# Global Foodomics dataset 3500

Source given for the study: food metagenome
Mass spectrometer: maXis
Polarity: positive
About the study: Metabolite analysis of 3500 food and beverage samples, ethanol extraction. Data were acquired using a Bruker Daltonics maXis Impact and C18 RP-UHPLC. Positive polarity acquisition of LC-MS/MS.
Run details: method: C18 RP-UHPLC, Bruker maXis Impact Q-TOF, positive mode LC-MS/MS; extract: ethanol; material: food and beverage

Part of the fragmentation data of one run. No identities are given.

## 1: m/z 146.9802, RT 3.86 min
64.928 [17]
69.034 [4]
83.013 [7]
84.960 [7]
88.953 [3]
92.018 [4]
97.008 [5]
105.954 [9]
121.966 [3]
122.019 [6]
123.023 [4]
123.964 [100]
124.015 [28]
142.025 [5]
146.980 [4]

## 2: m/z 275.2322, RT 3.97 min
84.960 [12]
99.987 [15]
107.033 [3]
117.998 [11]
149.132 [5]
166.159 [10]
210.950 [27]
211.984 [12]
212.144 [3]
212.164 [100]
213.168 [4]
228.962 [12]
229.928 [3]
229.995 [4]
230.174 [3]
253.085 [3]

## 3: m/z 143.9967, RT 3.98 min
56.965 [11]
70.013 [18]
79.018 [100]
81.014 [3]
84.960 [28]
88.023 [46]
102.970 [6]
120.024 [3]
121.966 [16]
122.019 [16]

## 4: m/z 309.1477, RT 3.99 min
59.050 [11]
268.121 [20]
286.132 [100]
286.930 [4]
287.137 [11]
304.143 [18]

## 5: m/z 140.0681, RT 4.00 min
56.965 [70]
74.097 [58]
97.991 [4]
114.089 [5]
116.002 [3]
116.965 [9]
140.068 [100]

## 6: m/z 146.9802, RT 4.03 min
64.928 [16]
69.034 [4]
83.013 [5]
84.960 [6]
97.008 [3]
105.954 [9]
122.019 [5]
123.964 [100]
124.015 [24]
146.980 [3]

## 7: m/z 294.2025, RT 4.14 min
52.915 [5]
90.977 [28]
219.098 [6]
236.162 [51]
294.203 [100]

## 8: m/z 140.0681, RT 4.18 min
56.965 [73]
74.097 [56]
97.991 [4]
114.089 [5]
116.002 [3]
116.965 [7]
140.068 [100]

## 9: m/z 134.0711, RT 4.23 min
56.965 [7]
71.029 [53]
80.034 [5]
81.015 [4]
84.960 [4]
88.022 [6]
90.000 [19]
90.019 [22]
91.000 [5]
91.023 [6]
99.006 [9]
99.025 [5]
116.071 [4]
134.071 [100]

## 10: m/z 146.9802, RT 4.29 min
64.928 [14]
83.013 [5]
84.960 [5]
92.018 [4]
105.954 [11]
122.019 [4]
123.964 [100]
124.015 [25]
146.980 [4]

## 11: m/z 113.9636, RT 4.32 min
62.024 [4]
71.029 [100]
72.937 [13]
80.035 [19]
90.948 [5]
91.001 [3]
96.081 [3]
100.024 [4]

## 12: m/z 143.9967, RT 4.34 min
56.965 [10]
70.013 [18]
79.018 [100]
84.960 [18]
88.023 [47]
102.970 [4]
121.966 [14]
122.019 [11]

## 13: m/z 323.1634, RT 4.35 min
232.929 [5]
282.137 [32]
300.147 [100]
301.150 [7]
318.159 [26]

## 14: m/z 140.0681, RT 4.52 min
56.965 [59]
74.097 [54]
97.991 [4]
114.089 [5]
116.002 [2]
116.965 [5]
116.972 [2]
140.068 [100]

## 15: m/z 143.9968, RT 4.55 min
56.965 [12]
70.013 [17]
79.018 [100]
84.960 [14]
88.023 [44]
102.970 [3]
121.966 [15]
122.019 [10]

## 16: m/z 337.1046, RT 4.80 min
54.050 [5]
79.875 [6]
80.948 [41]
83.904 [7]
84.960 [6]
140.068 [9]
232.928 [39]
250.938 [11]
333.909 [8]
337.105 [100]

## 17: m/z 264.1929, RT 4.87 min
70.928 [5]
84.960 [7]
101.883 [6]
122.071 [8]
149.060 [8]
240.910 [11]
264.193 [100]

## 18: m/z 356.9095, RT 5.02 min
80.948 [8]
90.878 [4]
90.977 [100]
220.934 [52]
234.845 [4]
288.922 [18]
330.200 [4]

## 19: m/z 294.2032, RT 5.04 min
80.948 [9]
82.022 [4]
90.977 [34]
158.964 [17]
171.138 [5]
291.961 [4]
294.203 [100]

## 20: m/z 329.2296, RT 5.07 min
54.044 [3]
82.945 [3]
90.977 [23]
98.984 [36]
123.969 [3]
220.934 [13]
226.181 [5]
226.894 [4]
237.909 [7]
329.229 [100]

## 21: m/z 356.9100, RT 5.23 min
80.948 [14]
90.977 [100]
153.907 [4]
220.935 [61]
281.102 [4]
288.921 [17]
334.245 [4]
338.266 [4]

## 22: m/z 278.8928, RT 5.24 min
57.070 [4]
80.948 [100]
90.977 [16]
107.967 [16]
126.897 [3]
129.943 [4]
149.023 [35]
163.158 [3]
213.924 [5]
219.058 [4]

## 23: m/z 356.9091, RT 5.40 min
80.948 [8]
90.977 [100]
132.840 [4]
202.226 [4]
220.935 [52]
288.922 [20]
322.055 [4]

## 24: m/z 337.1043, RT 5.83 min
58.938 [4]
80.948 [28]
90.977 [5]
140.068 [6]
144.978 [5]
232.929 [11]
284.079 [6]
324.831 [5]
337.104 [100]

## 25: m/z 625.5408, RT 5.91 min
59.915 [5]
72.899 [5]
131.125 [5]
321.043 [6]
375.352 [7]
413.905 [5]
517.083 [6]
556.237 [6]
608.515 [12]
625.541 [100]

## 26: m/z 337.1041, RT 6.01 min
51.042 [4]
59.047 [6]
80.948 [46]
94.874 [6]
140.068 [6]
214.053 [6]
232.928 [12]
250.941 [6]
337.104 [100]

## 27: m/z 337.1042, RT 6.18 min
80.948 [57]
140.068 [15]
232.929 [11]
250.938 [10]
254.811 [9]
337.104 [100]

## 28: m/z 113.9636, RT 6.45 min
62.024 [3]
71.029 [100]
72.937 [6]
80.035 [19]
91.001 [3]
100.024 [4]

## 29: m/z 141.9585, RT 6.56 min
56.965 [8]
70.013 [17]
79.018 [100]
88.023 [46]

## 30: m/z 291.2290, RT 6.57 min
62.935 [5]
79.035 [5]
90.977 [11]
111.862 [5]
291.228 [100]

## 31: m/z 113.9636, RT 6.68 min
62.024 [5]
71.029 [100]
72.937 [4]
80.035 [19]
91.001 [3]
100.024 [4]

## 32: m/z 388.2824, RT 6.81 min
62.065 [6]
80.948 [25]
89.060 [16]
180.947 [6]
388.283 [100]

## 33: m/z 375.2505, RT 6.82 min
88.076 [4]
90.976 [15]
118.086 [4]
286.182 [4]
375.251 [100]

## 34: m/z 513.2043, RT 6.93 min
62.982 [15]
89.060 [9]
104.992 [14]
162.998 [100]
184.979 [7]

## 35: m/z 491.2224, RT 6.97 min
59.050 [5]
62.982 [35]
102.977 [14]
104.992 [3]
119.008 [3]
120.987 [67]
144.987 [4]
162.997 [5]
301.210 [12]
315.226 [9]
343.222 [6]
401.227 [8]
419.238 [100]
420.242 [8]

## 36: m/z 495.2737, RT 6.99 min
56.965 [4]
84.960 [10]
128.986 [4]
146.997 [4]
295.193 [19]
309.210 [6]
313.204 [100]
314.207 [7]
327.221 [15]
331.215 [43]
332.217 [3]
336.220 [3]
351.221 [24]
353.198 [5]
355.216 [16]
369.231 [37]
370.236 [4]
371.211 [5]
413.221 [30]
414.225 [4]
431.231 [12]

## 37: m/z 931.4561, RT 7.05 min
51.970 [3]
55.079 [4]
97.011 [4]
241.027 [4]
295.193 [30]
309.208 [5]
313.204 [100]
314.209 [6]
327.221 [16]
331.215 [49]
351.221 [28]
355.217 [9]
369.231 [27]
371.210 [7]
413.219 [46]
431.232 [16]
872.049 [5]

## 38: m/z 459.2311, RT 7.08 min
52.970 [6]
62.982 [69]
117.106 [8]
128.992 [73]
133.895 [7]
187.197 [8]
202.993 [100]
250.295 [9]
301.210 [14]
419.240 [33]
459.233 [35]

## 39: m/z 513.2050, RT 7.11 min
62.982 [13]
104.992 [12]
118.972 [4]
142.970 [4]
162.998 [100]
184.979 [10]
431.196 [6]

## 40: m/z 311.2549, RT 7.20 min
80.925 [3]
82.945 [3]
85.924 [3]
90.977 [17]
107.967 [20]
137.068 [3]
158.964 [3]
176.146 [3]
311.255 [100]

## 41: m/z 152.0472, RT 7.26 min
59.073 [4]
77.999 [4]
78.999 [6]
79.018 [5]
87.004 [31]
88.004 [100]
88.023 [28]
89.002 [18]
97.010 [55]
98.007 [9]
99.014 [3]
100.014 [25]
109.019 [3]
111.020 [31]
112.018 [5]
113.964 [10]
115.964 [19]
117.959 [5]
128.019 [4]
131.974 [6]
133.975 [13]
138.980 [10]
152.047 [19]

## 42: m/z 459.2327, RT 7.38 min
62.982 [47]
88.997 [100]
104.992 [13]
116.992 [82]
118.971 [11]
159.003 [9]
160.982 [87]
301.211 [56]
327.228 [20]
355.223 [22]
415.245 [4]
459.232 [48]

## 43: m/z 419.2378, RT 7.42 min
57.070 [8]
62.982 [38]
96.089 [5]
120.987 [67]
123.042 [6]
162.998 [8]
169.973 [5]
182.853 [5]
244.167 [4]
301.211 [17]
401.225 [6]
419.237 [100]

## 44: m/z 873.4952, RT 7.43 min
62.982 [16]
88.997 [40]
116.992 [29]
118.971 [7]
160.982 [40]
301.211 [37]
327.227 [9]
355.222 [11]
415.242 [3]
459.233 [100]
460.234 [10]

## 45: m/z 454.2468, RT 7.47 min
57.070 [5]
57.968 [5]
84.959 [9]
102.970 [5]
139.094 [7]
295.194 [15]
313.204 [100]
327.222 [12]
331.215 [55]
332.217 [9]
348.097 [6]
351.221 [12]
355.216 [11]
369.233 [51]
413.218 [9]

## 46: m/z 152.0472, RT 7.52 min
59.073 [3]
78.999 [6]
87.004 [14]
88.004 [100]
89.002 [21]
97.010 [59]
98.007 [8]
100.014 [20]
106.015 [3]
111.020 [25]
112.018 [5]
113.964 [5]
115.964 [22]
117.959 [3]
133.974 [13]
138.980 [11]
152.047 [14]

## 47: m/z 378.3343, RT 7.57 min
52.981 [6]
57.070 [7]
64.978 [5]
78.890 [5]
80.948 [6]
81.029 [5]
89.060 [10]
90.977 [7]
211.054 [6]
378.338 [100]

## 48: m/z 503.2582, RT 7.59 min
57.931 [5]
62.018 [5]
62.982 [100]
90.977 [7]
104.992 [13]
120.987 [6]
148.982 [12]
177.014 [56]
199.002 [6]
205.008 [31]
301.212 [30]
315.228 [23]
343.222 [36]
419.240 [12]

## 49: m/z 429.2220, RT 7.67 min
62.982 [16]
80.948 [5]
90.977 [4]
128.992 [49]
172.982 [100]
301.211 [13]
429.222 [16]

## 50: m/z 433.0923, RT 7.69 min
58.086 [4]
80.948 [8]
90.977 [29]
119.086 [5]
158.964 [5]
185.042 [5]
189.013 [5]
203.053 [34]
225.173 [4]
267.044 [21]
294.064 [5]
365.106 [100]

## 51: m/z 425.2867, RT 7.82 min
80.948 [2]
82.945 [2]
90.977 [13]
149.928 [2]
203.052 [2]
220.935 [8]
253.320 [2]
288.923 [3]
350.900 [2]
365.106 [3]
386.243 [2]
425.287 [100]
